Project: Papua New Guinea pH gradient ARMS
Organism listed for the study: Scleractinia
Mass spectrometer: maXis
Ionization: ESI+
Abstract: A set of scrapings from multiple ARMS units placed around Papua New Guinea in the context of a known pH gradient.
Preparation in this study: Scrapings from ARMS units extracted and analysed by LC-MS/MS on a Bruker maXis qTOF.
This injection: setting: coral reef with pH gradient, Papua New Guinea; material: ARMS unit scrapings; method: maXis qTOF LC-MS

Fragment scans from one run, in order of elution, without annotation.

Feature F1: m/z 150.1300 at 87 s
strong (>30%): 134.0938 135.1019 150.1303
medium (5-30%): 106.0637 110.0836 116.9291 120.0796 121.0850 122.0197 136.1096 144.9967
weak (<5%): 137.0446

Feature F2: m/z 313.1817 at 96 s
strong (>30%): 239.1354 254.1612
medium (5-30%): 96.0765 114.0529 150.0852 156.0965 163.0138 184.1108 196.1325 211.1127 223.1414 253.1562 255.1606 270.9186

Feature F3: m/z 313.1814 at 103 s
strong (>30%): 156.1003 239.1371 254.1616 255.1623
medium (5-30%): 96.0801 124.0708 130.0859 198.1095 199.1160 211.1099 223.1429 224.1295 225.1347 240.1393

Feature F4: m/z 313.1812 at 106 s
strong (>30%): 156.0992 198.1111 211.1090 225.1328 239.1386 254.1606
medium (5-30%): 96.0766 130.0824 150.0881 221.1285 223.1423 240.1408 253.1527 255.1624

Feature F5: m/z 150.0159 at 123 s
strong (>30%): 135.1020
medium (5-30%): 116.9295 120.0207 123.0838 124.0141 128.0164 129.0182 132.0042 134.0968 134.9463 136.1059 137.0609 146.0266

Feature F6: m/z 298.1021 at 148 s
strong (>30%): 136.0592
medium (5-30%): 119.0329 119.9553 136.0887 145.9040 149.1310 160.0543 161.0353 164.9711 173.9028 204.0816 216.9121 219.0924 234.9378

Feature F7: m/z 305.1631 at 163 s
strong (>30%): 106.0641 141.0723 160.1128 176.9903 186.0799 192.9289 216.9244 219.0726 219.1050 221.0299 221.9185 223.1565 262.1374 275.8985

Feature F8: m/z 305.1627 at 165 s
strong (>30%): 100.9917 139.0794 145.0163 152.0769 175.1469 181.8928 189.1246 198.9404 209.1225 216.9244 259.9025 261.0910 261.1232 279.0643

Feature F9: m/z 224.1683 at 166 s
strong (>30%): 101.9475 111.0820 118.0659 134.0607 136.0753 144.0797 147.0290 149.0842 150.0883 162.0887 164.1059 165.0626 194.1201
medium (5-30%): 178.1190

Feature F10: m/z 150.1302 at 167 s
strong (>30%): 134.0965 135.1034
medium (5-30%): 91.0494 93.0670 95.0377 105.0068 106.0618 108.0717 119.0700 120.0792 121.0631 135.1339 136.1049 150.1300

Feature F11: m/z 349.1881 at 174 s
strong (>30%): 121.0302 123.0816 131.0015 134.9211 134.9442 141.0789 147.0096 150.0877 173.0745 174.9332 210.0555 217.9833 298.8552 329.9891

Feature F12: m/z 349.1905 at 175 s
strong (>30%): 117.0998 151.0672 152.1994 158.9436 159.0967 167.0073 178.9387 188.0666 194.0081 230.1159 264.1029 268.7319 282.1277 314.9198
